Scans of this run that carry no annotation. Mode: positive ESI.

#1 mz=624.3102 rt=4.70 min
mz=622.3566 intensity=105
mz=622.0251 intensity=293
mz=549.7821 intensity=103
mz=487.7613 intensity=161
mz=285.1353 intensity=99
mz=249.1053 intensity=136
mz=248.1170 intensity=192
mz=247.1098 intensity=999
mz=215.1363 intensity=117
mz=213.1568 intensity=225
mz=187.1443 intensity=96
mz=185.1634 intensity=439
mz=133.0884 intensity=193
mz=124.0842 intensity=112

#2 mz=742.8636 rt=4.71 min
mz=742.8625 intensity=999
mz=734.3504 intensity=156
mz=677.8124 intensity=71
mz=677.4014 intensity=107
mz=579.2591 intensity=103
mz=565.3123 intensity=82
mz=564.3139 intensity=234
mz=462.1782 intensity=65
mz=417.2477 intensity=117
mz=333.1204 intensity=254
mz=288.2005 intensity=106
mz=246.0900 intensity=259
mz=229.0615 intensity=78
mz=104.0526 intensity=124

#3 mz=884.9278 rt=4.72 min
mz=884.9274 intensity=999
mz=882.4740 intensity=65
mz=833.8956 intensity=65
mz=832.4084 intensity=183
mz=813.4128 intensity=65
mz=796.8984 intensity=146
mz=530.3126 intensity=67
mz=458.2318 intensity=66
mz=448.2191 intensity=80
mz=434.1847 intensity=126
mz=363.1503 intensity=192
mz=349.1569 intensity=165
mz=229.1534 intensity=105
mz=213.0831 intensity=65

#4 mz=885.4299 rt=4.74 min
mz=885.4285 intensity=999
mz=832.9016 intensity=102
mz=832.4078 intensity=92
mz=798.3942 intensity=62
mz=797.8984 intensity=79
mz=797.3918 intensity=109
mz=796.8853 intensity=128
mz=448.2171 intensity=65
mz=434.1844 intensity=78
mz=363.1487 intensity=115
mz=349.1511 intensity=89
mz=331.1408 intensity=62
mz=329.1443 intensity=62
mz=229.1541 intensity=82

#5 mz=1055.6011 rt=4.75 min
mz=1055.5950 intensity=999
mz=856.4836 intensity=167
mz=855.4896 intensity=75
mz=852.5244 intensity=85
mz=851.5227 intensity=181
mz=833.5105 intensity=177
mz=805.5202 intensity=70
mz=739.4415 intensity=138
mz=738.4249 intensity=134
mz=720.4160 intensity=74
mz=510.3315 intensity=145
mz=425.2474 intensity=88
mz=419.2203 intensity=68
mz=204.0884 intensity=74

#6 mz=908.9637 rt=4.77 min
mz=907.4470 intensity=293
mz=906.9487 intensity=286
mz=904.7005 intensity=156
mz=683.3604 intensity=485
mz=682.3593 intensity=999
mz=654.3627 intensity=454
mz=583.2822 intensity=215
mz=487.2512 intensity=134
mz=486.2448 intensity=287
mz=458.2589 intensity=139
mz=426.2806 intensity=198
mz=425.2745 intensity=750
mz=381.1757 intensity=153
mz=229.1508 intensity=165

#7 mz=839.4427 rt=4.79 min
mz=797.8848 intensity=372
mz=797.3948 intensity=778
mz=796.8897 intensity=928
mz=790.3706 intensity=260
mz=788.3970 intensity=250
mz=704.3588 intensity=308
mz=703.8525 intensity=568
mz=616.3428 intensity=264
mz=448.2213 intensity=673
mz=349.1513 intensity=944
mz=347.1530 intensity=383
mz=276.1164 intensity=999
mz=201.0835 intensity=249
mz=120.0797 intensity=283

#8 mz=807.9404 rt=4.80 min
mz=807.9284 intensity=114
mz=804.4359 intensity=75
mz=800.2156 intensity=70
mz=748.8855 intensity=70
mz=694.3597 intensity=90
mz=672.7076 intensity=68
mz=644.8278 intensity=91
mz=615.8069 intensity=71
mz=587.7844 intensity=92
mz=264.1529 intensity=89
mz=243.1681 intensity=102
mz=230.1570 intensity=66
mz=229.1538 intensity=999
mz=86.0974 intensity=87

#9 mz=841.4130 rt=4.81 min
mz=841.4092 intensity=999
mz=797.3956 intensity=133
mz=796.8834 intensity=117
mz=704.3513 intensity=88
mz=703.8608 intensity=79
mz=695.8413 intensity=82
mz=449.2243 intensity=81
mz=448.2179 intensity=165
mz=349.1534 intensity=221
mz=321.1559 intensity=81
mz=276.1179 intensity=213
mz=258.1058 intensity=139
mz=219.0978 intensity=93
mz=202.0828 intensity=125

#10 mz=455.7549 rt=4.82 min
mz=424.2534 intensity=170
mz=421.0332 intensity=115
mz=374.1602 intensity=176
mz=373.1480 intensity=505
mz=317.1197 intensity=110
mz=311.0886 intensity=110
mz=288.1272 intensity=138
mz=259.1081 intensity=182
mz=231.1088 intensity=250
mz=230.1543 intensity=222
mz=229.1556 intensity=999
mz=183.1486 intensity=121
mz=169.1347 intensity=325
mz=110.0711 intensity=119

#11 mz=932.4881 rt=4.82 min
mz=932.4860 intensity=999
mz=928.7302 intensity=89
mz=924.4427 intensity=94
mz=879.0589 intensity=84
mz=778.0970 intensity=105
mz=694.3060 intensity=90
mz=520.2411 intensity=84
mz=454.2625 intensity=108
mz=432.1838 intensity=80
mz=419.1946 intensity=84
mz=263.1435 intensity=115
mz=216.0933 intensity=85
mz=201.1239 intensity=109
mz=87.0593 intensity=89

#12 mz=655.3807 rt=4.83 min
mz=572.3353 intensity=256
mz=571.3278 intensity=577
mz=543.3344 intensity=279
mz=473.2632 intensity=286
mz=472.2594 intensity=569
mz=458.2408 intensity=354
mz=442.2610 intensity=999
mz=440.2874 intensity=316
mz=360.1746 intensity=218
mz=359.1725 intensity=785
mz=325.1865 intensity=345
mz=246.0894 intensity=479
mz=229.1534 intensity=263
mz=86.0955 intensity=243

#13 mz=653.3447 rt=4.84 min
mz=622.3560 intensity=161
mz=572.3311 intensity=196
mz=571.3260 intensity=733
mz=554.2990 intensity=161
mz=509.2754 intensity=254
mz=473.2628 intensity=175
mz=472.2557 intensity=759
mz=458.2422 intensity=375
mz=442.2688 intensity=823
mz=440.2823 intensity=214
mz=359.1724 intensity=999
mz=325.1898 intensity=212
mz=246.0890 intensity=387
mz=212.1011 intensity=287

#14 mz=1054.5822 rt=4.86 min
mz=1054.5806 intensity=999
mz=924.4919 intensity=209
mz=923.4872 intensity=324
mz=761.4235 intensity=164
mz=760.4208 intensity=429
mz=647.3362 intensity=109
mz=632.3751 intensity=155
mz=631.3792 intensity=291
mz=519.3051 intensity=101
mz=518.2907 intensity=237
mz=490.3051 intensity=90
mz=419.2264 intensity=109
mz=413.2372 intensity=78
mz=348.1855 intensity=84

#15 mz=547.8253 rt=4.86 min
mz=490.7311 intensity=101
mz=490.2249 intensity=135
mz=468.2339 intensity=74
mz=439.2647 intensity=58
mz=409.6913 intensity=54
mz=355.1564 intensity=82
mz=300.1712 intensity=70
mz=230.1626 intensity=149
mz=229.1548 intensity=999
mz=227.1776 intensity=69
mz=202.1255 intensity=75
mz=201.1208 intensity=196
mz=173.1268 intensity=73
mz=136.0752 intensity=61

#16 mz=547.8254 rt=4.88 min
mz=492.2619 intensity=99
mz=356.2058 intensity=113
mz=355.1616 intensity=93
mz=313.2179 intensity=95
mz=287.1077 intensity=152
mz=286.1380 intensity=121
mz=273.1850 intensity=95
mz=229.1541 intensity=999
mz=201.1156 intensity=161
mz=183.1503 intensity=114
mz=173.1302 intensity=248
mz=137.0634 intensity=112
mz=136.0739 intensity=117
mz=110.0753 intensity=98

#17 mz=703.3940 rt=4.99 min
mz=578.2835 intensity=151
mz=573.8262 intensity=234
mz=516.7886 intensity=262
mz=487.3177 intensity=169
mz=374.2243 intensity=185
mz=356.2210 intensity=230
mz=261.1446 intensity=378
mz=244.1344 intensity=160
mz=243.1347 intensity=999
mz=229.1528 intensity=689
mz=213.1601 intensity=278
mz=184.0747 intensity=413
mz=102.0568 intensity=196
mz=86.0958 intensity=332

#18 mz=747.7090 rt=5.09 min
mz=747.7118 intensity=999
mz=741.6983 intensity=175
mz=735.3571 intensity=123
mz=718.0355 intensity=123
mz=704.3626 intensity=141
mz=703.3688 intensity=252
mz=660.3599 intensity=150
mz=480.1884 intensity=263
mz=435.1721 intensity=271
mz=333.1226 intensity=274
mz=246.0894 intensity=532
mz=229.0654 intensity=250
mz=201.0670 intensity=171
mz=104.0524 intensity=171

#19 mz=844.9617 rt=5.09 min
mz=844.9583 intensity=999
mz=843.3685 intensity=191
mz=786.9196 intensity=238
mz=786.4081 intensity=167
mz=728.9079 intensity=206
mz=720.3869 intensity=175
mz=663.8546 intensity=170
mz=615.8321 intensity=145
mz=615.3304 intensity=190
mz=614.3158 intensity=309
mz=606.8123 intensity=226
mz=546.3290 intensity=152
mz=346.2004 intensity=523
mz=315.1694 intensity=153

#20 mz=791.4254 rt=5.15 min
mz=789.7131 intensity=73
mz=789.6808 intensity=80
mz=788.5408 intensity=98
mz=728.3712 intensity=74
mz=724.1776 intensity=90
mz=658.6202 intensity=88
mz=607.5912 intensity=90
mz=606.5552 intensity=610
mz=605.5500 intensity=999
mz=604.5366 intensity=131
mz=603.5298 intensity=190
mz=479.2613 intensity=82
mz=213.1597 intensity=92
mz=95.0917 intensity=79

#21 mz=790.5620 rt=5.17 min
mz=790.5521 intensity=105
mz=784.9225 intensity=80
mz=733.9203 intensity=72
mz=714.6115 intensity=79
mz=713.0842 intensity=81
mz=690.3402 intensity=76
mz=607.5598 intensity=85
mz=606.5526 intensity=462
mz=605.5502 intensity=999
mz=604.5451 intensity=87
mz=603.5312 intensity=141
mz=352.2872 intensity=85
mz=266.2533 intensity=74
mz=102.0710 intensity=80

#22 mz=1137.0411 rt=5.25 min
mz=1137.0470 intensity=999
mz=1088.9319 intensity=45
mz=1084.5370 intensity=75
mz=1080.4865 intensity=44
mz=1066.1317 intensity=48
mz=1019.4400 intensity=43
mz=936.5410 intensity=43
mz=930.3704 intensity=46
mz=862.4713 intensity=51
mz=814.9228 intensity=63
mz=698.5371 intensity=45
mz=476.2506 intensity=45
mz=268.1273 intensity=52
mz=215.0897 intensity=48

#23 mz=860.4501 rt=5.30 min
mz=860.4473 intensity=689
mz=852.4416 intensity=432
mz=851.9445 intensity=723
mz=851.4437 intensity=450
mz=778.9108 intensity=196
mz=778.4113 intensity=508
mz=777.9105 intensity=501
mz=708.3972 intensity=233
mz=670.8630 intensity=275
mz=613.8216 intensity=207
mz=495.2604 intensity=227
mz=494.2571 intensity=790
mz=381.1762 intensity=999
mz=267.1340 intensity=413

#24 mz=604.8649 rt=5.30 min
mz=586.6049 intensity=82
mz=530.3503 intensity=80
mz=511.3165 intensity=110
mz=398.2360 intensity=83
mz=357.1746 intensity=136
mz=342.2381 intensity=100
mz=341.2105 intensity=101
mz=243.1308 intensity=102
mz=230.1565 intensity=80
mz=229.1541 intensity=999
mz=228.1344 intensity=197
mz=210.0490 intensity=72
mz=197.1264 intensity=69
mz=185.1720 intensity=70

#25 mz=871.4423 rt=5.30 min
mz=871.4391 intensity=999
mz=861.4572 intensity=191
mz=860.9474 intensity=117
mz=860.4285 intensity=198
mz=851.9307 intensity=265
mz=851.4382 intensity=214
mz=778.9095 intensity=339
mz=778.4143 intensity=250
mz=777.9037 intensity=199
mz=671.3521 intensity=139
mz=494.2572 intensity=193
mz=381.1778 intensity=446
mz=329.1856 intensity=145
mz=267.1340 intensity=103

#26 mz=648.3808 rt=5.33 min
mz=646.3596 intensity=126
mz=620.3511 intensity=122
mz=598.3586 intensity=107
mz=570.3619 intensity=157
mz=534.8117 intensity=97
mz=470.2624 intensity=119
mz=469.2707 intensity=106
mz=428.2509 intensity=141
mz=357.1751 intensity=126
mz=315.1727 intensity=100
mz=284.3421 intensity=98
mz=230.1618 intensity=120
mz=229.1530 intensity=999
mz=86.0924 intensity=122

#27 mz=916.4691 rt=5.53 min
mz=828.7662 intensity=633
mz=779.9546 intensity=718
mz=775.0684 intensity=508
mz=700.7019 intensity=589
mz=656.3453 intensity=580
mz=626.2805 intensity=558
mz=580.7828 intensity=539
mz=408.8562 intensity=522
mz=283.0166 intensity=999
mz=253.1268 intensity=919
mz=249.1634 intensity=504
mz=216.0984 intensity=674
mz=200.1422 intensity=714
mz=188.1114 intensity=789

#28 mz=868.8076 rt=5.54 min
mz=866.7814 intensity=431
mz=804.4186 intensity=431
mz=785.4039 intensity=467
mz=749.9484 intensity=414
mz=704.4040 intensity=550
mz=687.1581 intensity=482
mz=605.5492 intensity=573
mz=542.2766 intensity=414
mz=504.2238 intensity=564
mz=428.2361 intensity=514
mz=391.1457 intensity=470
mz=373.1869 intensity=999
mz=260.0990 intensity=612
mz=203.0864 intensity=532

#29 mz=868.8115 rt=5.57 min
mz=866.3976 intensity=507
mz=866.0720 intensity=539
mz=814.4509 intensity=512
mz=732.9374 intensity=334
mz=713.7153 intensity=356
mz=705.3019 intensity=361
mz=601.2476 intensity=480
mz=522.7964 intensity=407
mz=504.2250 intensity=821
mz=374.1875 intensity=409
mz=373.1931 intensity=763
mz=345.1921 intensity=999
mz=328.1731 intensity=361
mz=120.0813 intensity=417

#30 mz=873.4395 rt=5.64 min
mz=873.4334 intensity=65
mz=871.7713 intensity=999
mz=871.4337 intensity=756
mz=831.4285 intensity=90
mz=573.2736 intensity=69
mz=504.2237 intensity=67
mz=391.1399 intensity=80
mz=375.1789 intensity=77
mz=374.1975 intensity=93
mz=373.1903 intensity=136
mz=346.1969 intensity=64
mz=345.1906 intensity=194
mz=260.1079 intensity=130
mz=203.0806 intensity=225

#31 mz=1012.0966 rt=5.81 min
mz=1012.0927 intensity=999
mz=1008.5089 intensity=72
mz=953.5773 intensity=57
mz=929.4305 intensity=60
mz=897.6248 intensity=54
mz=852.6746 intensity=63
mz=792.6699 intensity=55
mz=792.3653 intensity=80
mz=748.2379 intensity=60
mz=657.2332 intensity=58
mz=542.4214 intensity=54
mz=484.2393 intensity=57
mz=457.2566 intensity=139
mz=318.2131 intensity=54

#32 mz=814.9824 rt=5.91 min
mz=812.6661 intensity=63
mz=812.5482 intensity=91
mz=811.6757 intensity=100
mz=631.5591 intensity=99
mz=630.6196 intensity=108
mz=629.5580 intensity=163
mz=627.5321 intensity=67
mz=366.1433 intensity=176
mz=292.1020 intensity=141
mz=275.0988 intensity=59
mz=274.0907 intensity=215
mz=207.9983 intensity=218
mz=184.0722 intensity=999
mz=168.0662 intensity=77

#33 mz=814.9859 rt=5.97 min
mz=812.6767 intensity=88
mz=812.5473 intensity=211
mz=811.6658 intensity=116
mz=631.5748 intensity=112
mz=629.5450 intensity=111
mz=627.5360 intensity=114
mz=367.1469 intensity=80
mz=366.1420 intensity=148
mz=292.1029 intensity=77
mz=274.0893 intensity=240
mz=207.9953 intensity=97
mz=204.0882 intensity=141
mz=184.0735 intensity=999
mz=138.0535 intensity=78

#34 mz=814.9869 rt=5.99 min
mz=812.6647 intensity=117
mz=812.5375 intensity=197
mz=811.6683 intensity=104
mz=630.6135 intensity=125
mz=628.5287 intensity=103
mz=627.5383 intensity=160
mz=366.1408 intensity=120
mz=274.0927 intensity=166
mz=207.9989 intensity=81
mz=204.0840 intensity=97
mz=186.0754 intensity=68
mz=185.0815 intensity=67
mz=184.0728 intensity=999
mz=168.0663 intensity=84

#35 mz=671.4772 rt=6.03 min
mz=671.4750 intensity=395
mz=566.4301 intensity=310
mz=548.4106 intensity=120
mz=353.1570 intensity=105
mz=281.1973 intensity=93
mz=264.2688 intensity=281
mz=215.1383 intensity=106
mz=187.1322 intensity=134
mz=186.1199 intensity=465
mz=184.0736 intensity=999
mz=138.0532 intensity=277
mz=129.1030 intensity=659
mz=126.0540 intensity=118
mz=84.0851 intensity=86

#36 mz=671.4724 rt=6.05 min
mz=632.5733 intensity=119
mz=566.4295 intensity=360
mz=487.9318 intensity=124
mz=453.3484 intensity=240
mz=412.7477 intensity=124
mz=282.2774 intensity=137
mz=264.2693 intensity=455
mz=187.1254 intensity=164
mz=186.1275 intensity=478
mz=186.0759 intensity=144
mz=184.0736 intensity=999
mz=138.0556 intensity=366
mz=129.0993 intensity=449
mz=120.0791 intensity=227

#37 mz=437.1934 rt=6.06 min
mz=437.1926 intensity=999
mz=370.9146 intensity=44
mz=324.2344 intensity=41
mz=303.1182 intensity=92
mz=281.0987 intensity=43
mz=268.8936 intensity=42
mz=264.9430 intensity=45
mz=242.9930 intensity=61
mz=206.7812 intensity=49
mz=206.0999 intensity=42
mz=136.9408 intensity=35
mz=121.1004 intensity=49
mz=110.0193 intensity=47
mz=99.0436 intensity=35

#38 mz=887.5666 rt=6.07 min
mz=885.6169 intensity=89
mz=630.5468 intensity=184
mz=629.5540 intensity=572
mz=628.5403 intensity=702
mz=627.5361 intensity=999
mz=549.5360 intensity=111
mz=548.5441 intensity=253
mz=454.1703 intensity=104
mz=453.1805 intensity=135
mz=342.3121 intensity=99
mz=341.3121 intensity=207
mz=337.2816 intensity=106
mz=313.1822 intensity=95
mz=127.0748 intensity=94

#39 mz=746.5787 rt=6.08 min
mz=714.7318 intensity=91
mz=606.5559 intensity=232
mz=605.5569 intensity=658
mz=604.5436 intensity=159
mz=603.5352 intensity=249
mz=453.1666 intensity=98
mz=438.1988 intensity=173
mz=437.1931 intensity=418
mz=416.2247 intensity=119
mz=415.2043 intensity=240
mz=335.1817 intensity=93
mz=334.2979 intensity=335
mz=274.0901 intensity=131
mz=184.0736 intensity=999

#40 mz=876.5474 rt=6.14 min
mz=463.3427 intensity=255
mz=462.3414 intensity=999
mz=445.3362 intensity=155
mz=444.3304 intensity=283
mz=437.1936 intensity=70
mz=300.2874 intensity=97
mz=283.2818 intensity=104
mz=282.2779 intensity=809
mz=266.2838 intensity=83
mz=265.2701 intensity=59
mz=264.2665 intensity=352
mz=215.1364 intensity=75
mz=187.1440 intensity=61
mz=101.0709 intensity=63

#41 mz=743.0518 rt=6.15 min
mz=740.5663 intensity=133
mz=606.5547 intensity=153
mz=605.5512 intensity=603
mz=604.5358 intensity=333
mz=603.5338 intensity=417
mz=457.2930 intensity=148
mz=453.1632 intensity=300
mz=438.1960 intensity=349
mz=437.1902 intensity=999
mz=416.2103 intensity=252
mz=415.2106 intensity=472
mz=327.1393 intensity=155
mz=323.1783 intensity=134
mz=184.0748 intensity=154

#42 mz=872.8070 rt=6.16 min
mz=872.8157 intensity=247
mz=790.0996 intensity=191
mz=462.3404 intensity=999
mz=462.2477 intensity=176
mz=456.1641 intensity=162
mz=455.1667 intensity=551
mz=454.1715 intensity=371
mz=453.1682 intensity=312
mz=444.3305 intensity=231
mz=438.1906 intensity=154
mz=437.1968 intensity=304
mz=343.1967 intensity=339
mz=306.1453 intensity=219
mz=187.1428 intensity=147

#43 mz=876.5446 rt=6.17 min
mz=722.3945 intensity=153
mz=463.3454 intensity=336
mz=462.3446 intensity=939
mz=444.3377 intensity=423
mz=438.1926 intensity=163
mz=437.1922 intensity=151
mz=415.2094 intensity=154
mz=300.2919 intensity=165
mz=282.2762 intensity=999
mz=264.2698 intensity=172
mz=187.1441 intensity=250
mz=184.0700 intensity=188
mz=120.0862 intensity=152
mz=101.0735 intensity=174

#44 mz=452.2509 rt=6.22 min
mz=361.2718 intensity=66
mz=312.2554 intensity=286
mz=311.2572 intensity=999
mz=296.0553 intensity=64
mz=280.2636 intensity=156
mz=267.1538 intensity=125
mz=263.1187 intensity=68
mz=241.1831 intensity=85
mz=238.2330 intensity=66
mz=169.0820 intensity=75
mz=135.1174 intensity=142
mz=121.1010 intensity=140
mz=83.0870 intensity=139
mz=81.0751 intensity=75

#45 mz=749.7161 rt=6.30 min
mz=747.6075 intensity=319
mz=746.6146 intensity=386
mz=611.5432 intensity=252
mz=606.5512 intensity=361
mz=605.5516 intensity=665
mz=392.2939 intensity=168
mz=361.2732 intensity=523
mz=348.1901 intensity=172
mz=278.1580 intensity=228
mz=277.1515 intensity=620
mz=250.1633 intensity=217
mz=249.1566 intensity=723
mz=184.0726 intensity=999
mz=136.0720 intensity=454

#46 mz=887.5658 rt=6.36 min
mz=741.4623 intensity=124
mz=739.4330 intensity=83
mz=631.5652 intensity=103
mz=630.5449 intensity=275
mz=629.5459 intensity=547
mz=628.5279 intensity=317
mz=627.6180 intensity=75
mz=627.5314 intensity=999
mz=557.7565 intensity=82
mz=548.5372 intensity=111
mz=389.2971 intensity=98
mz=341.3038 intensity=306
mz=283.0240 intensity=221
mz=264.2686 intensity=262

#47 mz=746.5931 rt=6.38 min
mz=746.5991 intensity=391
mz=744.5655 intensity=113
mz=743.6413 intensity=92
mz=606.5529 intensity=390
mz=605.5504 intensity=999
mz=604.5407 intensity=140
mz=603.5308 intensity=427
mz=577.5266 intensity=92
mz=563.5294 intensity=145
mz=437.1935 intensity=97
mz=366.1382 intensity=118
mz=339.2903 intensity=116
mz=249.1537 intensity=93
mz=184.0717 intensity=833

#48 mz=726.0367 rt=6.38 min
mz=589.5515 intensity=142
mz=588.5316 intensity=79
mz=587.5302 intensity=276
mz=585.5208 intensity=385
mz=437.1889 intensity=84
mz=392.2891 intensity=246
mz=390.2719 intensity=319
mz=364.2887 intensity=197
mz=363.2892 intensity=284
mz=339.2904 intensity=530
mz=338.2770 intensity=127
mz=337.2740 intensity=999
mz=277.1573 intensity=75
mz=184.0715 intensity=93

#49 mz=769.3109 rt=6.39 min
mz=769.3070 intensity=227
mz=766.8944 intensity=125
mz=764.4293 intensity=98
mz=629.5346 intensity=265
mz=628.5399 intensity=319
mz=627.5347 intensity=815
mz=505.1382 intensity=102
mz=447.1237 intensity=112
mz=437.2009 intensity=132
mz=407.2088 intensity=93
mz=343.0982 intensity=88
mz=261.0340 intensity=93
mz=184.0732 intensity=999
mz=101.0705 intensity=104

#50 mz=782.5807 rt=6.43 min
mz=782.5782 intensity=122
mz=641.5956 intensity=126
mz=601.5114 intensity=141
mz=438.1946 intensity=110
mz=390.3072 intensity=193
mz=389.3028 intensity=287
mz=363.2835 intensity=119
mz=361.2723 intensity=290
mz=339.2905 intensity=91
mz=337.2743 intensity=305
mz=241.0411 intensity=99
mz=184.0728 intensity=999
mz=138.0580 intensity=103
mz=98.0652 intensity=87

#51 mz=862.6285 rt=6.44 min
mz=606.5536 intensity=116
mz=605.5565 intensity=320
mz=604.5369 intensity=447
mz=603.5371 intensity=400
mz=601.5011 intensity=126
mz=541.5261 intensity=135
mz=540.5335 intensity=139
mz=523.5309 intensity=125
mz=522.5120 intensity=196
mz=521.5139 intensity=216
mz=520.5075 intensity=999
mz=502.4988 intensity=317
mz=490.5013 intensity=123
mz=264.2671 intensity=853

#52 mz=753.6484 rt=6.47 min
mz=614.5640 intensity=308
mz=613.5546 intensity=541
mz=612.5441 intensity=341
mz=611.5322 intensity=613
mz=393.2950 intensity=258
mz=392.2926 intensity=473
mz=389.3078 intensity=382
mz=363.2873 intensity=852
mz=362.2845 intensity=239
mz=361.2760 intensity=999
mz=339.2905 intensity=539
mz=337.2738 intensity=256
mz=283.1284 intensity=276
mz=215.1385 intensity=213

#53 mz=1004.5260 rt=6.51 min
mz=910.4900 intensity=114
mz=701.3019 intensity=139
mz=514.2305 intensity=160
mz=513.2319 intensity=329
mz=503.2991 intensity=155
mz=502.2928 intensity=679
mz=415.1777 intensity=120
mz=414.1676 intensity=999
mz=361.2739 intensity=167
mz=343.1934 intensity=204
mz=295.1105 intensity=200
mz=284.1322 intensity=265
mz=283.1294 intensity=447
mz=136.0767 intensity=300

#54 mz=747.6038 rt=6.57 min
mz=747.6095 intensity=35
mz=606.5554 intensity=178
mz=605.5480 intensity=577
mz=604.5482 intensity=84
mz=603.5318 intensity=136
mz=361.2718 intensity=83
mz=339.2888 intensity=63
mz=337.2760 intensity=31
mz=312.2084 intensity=28
mz=274.0892 intensity=36
mz=197.1232 intensity=31
mz=184.0724 intensity=999
mz=123.1159 intensity=47
mz=121.0984 intensity=37

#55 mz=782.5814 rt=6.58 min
mz=639.5772 intensity=63
mz=513.2325 intensity=38
mz=483.2538 intensity=46
mz=392.2900 intensity=43
mz=390.3081 intensity=105
mz=389.3023 intensity=97
mz=363.2913 intensity=61
mz=361.2773 intensity=163
mz=340.2908 intensity=39
mz=339.2865 intensity=135
mz=337.2723 intensity=158
mz=335.3303 intensity=48
mz=185.0767 intensity=42
mz=184.0734 intensity=999

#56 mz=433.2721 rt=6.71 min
mz=370.2440 intensity=80
mz=330.2411 intensity=126
mz=285.2457 intensity=129
mz=284.2416 intensity=485
mz=267.2114 intensity=150
mz=242.1942 intensity=98
mz=227.2511 intensity=69
mz=201.1139 intensity=84
mz=144.0109 intensity=73
mz=133.0640 intensity=999
mz=116.0158 intensity=111
mz=98.9892 intensity=75
mz=97.0993 intensity=133
mz=79.0518 intensity=74

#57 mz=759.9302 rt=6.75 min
mz=615.5695 intensity=199
mz=577.5179 intensity=349
mz=521.5155 intensity=161
mz=520.5097 intensity=321
mz=454.2888 intensity=271
mz=420.3198 intensity=277
mz=366.1392 intensity=531
mz=339.2908 intensity=483
mz=337.2726 intensity=314
mz=300.2870 intensity=188
mz=282.2780 intensity=475
mz=274.0929 intensity=490
mz=204.0865 intensity=403
mz=184.0722 intensity=999

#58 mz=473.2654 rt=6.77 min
mz=467.1991 intensity=31
mz=458.2743 intensity=25
mz=449.1951 intensity=55
mz=434.2378 intensity=83
mz=433.2317 intensity=999
mz=415.2215 intensity=79
mz=399.0215 intensity=26
mz=393.1696 intensity=22
mz=314.2678 intensity=21
mz=313.2728 intensity=147
mz=303.1981 intensity=21
mz=283.2793 intensity=21
mz=164.0098 intensity=49
mz=97.0640 intensity=21

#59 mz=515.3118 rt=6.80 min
mz=515.3114 intensity=115
mz=486.2841 intensity=17
mz=485.7740 intensity=50
mz=479.3294 intensity=18
mz=478.3276 intensity=60
mz=478.2560 intensity=27
mz=460.2499 intensity=62
mz=459.2464 intensity=999
mz=449.1868 intensity=13
mz=313.2706 intensity=93
mz=240.1000 intensity=13
mz=184.0746 intensity=31
mz=146.9821 intensity=46
mz=104.1065 intensity=269

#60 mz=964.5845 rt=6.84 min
mz=545.3409 intensity=52
mz=544.3346 intensity=99
mz=518.3170 intensity=28
mz=517.2927 intensity=31
mz=482.3180 intensity=35
mz=481.3090 intensity=84
mz=480.3073 intensity=267
mz=476.2720 intensity=26
mz=459.2077 intensity=25
mz=341.2917 intensity=44
mz=340.2910 intensity=354
mz=339.2891 intensity=999
mz=313.2663 intensity=45
mz=184.0678 intensity=72

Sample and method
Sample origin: Homo sapiens
Mass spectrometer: maXis
Material: sputum
Clinical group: cystic fibrosis
Extract: ethyl acetate and methanol
Method: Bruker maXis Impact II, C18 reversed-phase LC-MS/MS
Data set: Longitudinal CF Sputum Samples
Tags: Cystic Fibrosis
Repository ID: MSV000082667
